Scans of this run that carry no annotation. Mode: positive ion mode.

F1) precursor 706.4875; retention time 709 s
strong (>30%): 706.488
medium (5-30%): 686.806 687.143 226.952 687.476
weak (<5%): 687.808 158.965 90.977 688.144 362.929 227.955

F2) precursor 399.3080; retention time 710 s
strong (>30%): 399.309
medium (5-30%): 129.988 197.974
weak (<5%): 397.328 107.969 90.976 379.323

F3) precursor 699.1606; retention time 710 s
strong (>30%): 226.952 696.138
medium (5-30%): 696.472 158.965 696.813 362.927 697.139 438.288 467.310 90.977 496.330 697.475 294.940
weak (<5%): 409.265 438.787 430.914

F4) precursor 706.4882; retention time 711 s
strong (>30%): 706.489
medium (5-30%): 226.952
weak (<5%): 687.141 686.806 687.475 687.810 158.965 362.927

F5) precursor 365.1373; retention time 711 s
strong (>30%): 158.965 90.977 365.139 226.954
weak (<5%): 129.988 161.022

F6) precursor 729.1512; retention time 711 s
strong (>30%): 706.488 706.153 706.822 707.158
medium (5-30%): 707.490
weak (<5%): 707.827 705.482

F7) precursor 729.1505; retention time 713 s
strong (>30%): 706.488 706.154 706.822 707.158
medium (5-30%): 707.492
weak (<5%): 707.829

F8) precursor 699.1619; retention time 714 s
strong (>30%): 226.953
medium (5-30%): 158.965 362.925 438.287 696.475 496.333 430.918 525.354 90.976 409.271 467.310 467.812 696.137 696.808 380.245 438.793 117.091 389.252 294.939 409.769
weak (<5%): 447.293 554.380

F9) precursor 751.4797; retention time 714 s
strong (>30%): 706.489 706.153 706.824 707.156
medium (5-30%): 749.848 749.510 707.490 226.951 749.947 265.966
weak (<5%): 707.826 158.965 725.493 725.163

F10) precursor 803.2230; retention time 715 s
strong (>30%): 783.878 783.544 803.226 784.213 784.548 226.952
medium (5-30%): 784.883 158.965 362.929 265.964 430.915

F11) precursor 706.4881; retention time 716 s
strong (>30%): 706.488
weak (<5%): 226.952 158.965

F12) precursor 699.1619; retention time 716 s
strong (>30%): 226.952 158.964
medium (5-30%): 438.288 467.312 362.925 496.333 447.298 409.268 525.351 294.936 496.833 90.977 438.792 389.252 554.374 380.250 117.091 467.810 563.382 175.134 409.772 525.855

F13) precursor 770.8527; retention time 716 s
strong (>30%): 226.952
medium (5-30%): 158.964 362.927 430.914 706.491 706.156 294.938 706.822 227.956
weak (<5%): 265.962

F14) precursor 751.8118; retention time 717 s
strong (>30%): 706.487 706.154 706.821
medium (5-30%): 707.156 749.505 749.844 750.179 707.492 226.952

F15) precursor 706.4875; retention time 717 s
strong (>30%): 706.487
weak (<5%): 226.951 158.964

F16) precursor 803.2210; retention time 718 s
strong (>30%): 803.224 783.880 783.542 784.214
medium (5-30%): 226.952 784.545 784.880 706.492 158.964 430.914 265.962
weak (<5%): 362.931 706.162

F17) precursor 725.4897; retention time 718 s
strong (>30%): 706.489 706.153 706.823
medium (5-30%): 707.157 707.491 725.497

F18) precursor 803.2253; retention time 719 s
strong (>30%): 803.224 783.875 783.543 784.212
medium (5-30%): 226.951 784.543
weak (<5%): 784.878 265.963 158.965 362.928 706.830 430.913 785.215 294.942 783.706 216.919

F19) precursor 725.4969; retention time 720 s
strong (>30%): 706.487 706.152 706.821
medium (5-30%): 707.155 725.497 707.492

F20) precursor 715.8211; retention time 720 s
strong (>30%): 715.819 226.952
medium (5-30%): 158.964 243.944 265.965 129.989 712.148 700.496 294.941 216.921
weak (<5%): 304.974 242.921 90.977 701.145

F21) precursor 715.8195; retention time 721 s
strong (>30%): 715.820 226.951
medium (5-30%): 243.943 158.966 265.964 362.929 242.926
weak (<5%): 409.268 129.987 90.977 713.485 420.862 408.261

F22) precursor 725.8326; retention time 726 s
strong (>30%): 706.152 706.487 706.822 725.835
medium (5-30%): 707.158 707.486

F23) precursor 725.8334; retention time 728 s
strong (>30%): 706.153 706.487 706.821 725.834
medium (5-30%): 707.155 707.487
weak (<5%): 226.952

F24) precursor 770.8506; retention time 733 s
strong (>30%): 226.951
medium (5-30%): 362.927 158.965 430.913 288.922 90.977 294.940

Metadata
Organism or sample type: Homo sapiens
Mass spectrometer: impact
This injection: clinical group: healthy; material: feces; extract: methanol-water (1:1); method: C18 reverse phase, positive ESI, Bruker Maxis Impact
Study: SEED Grants - - Fecal
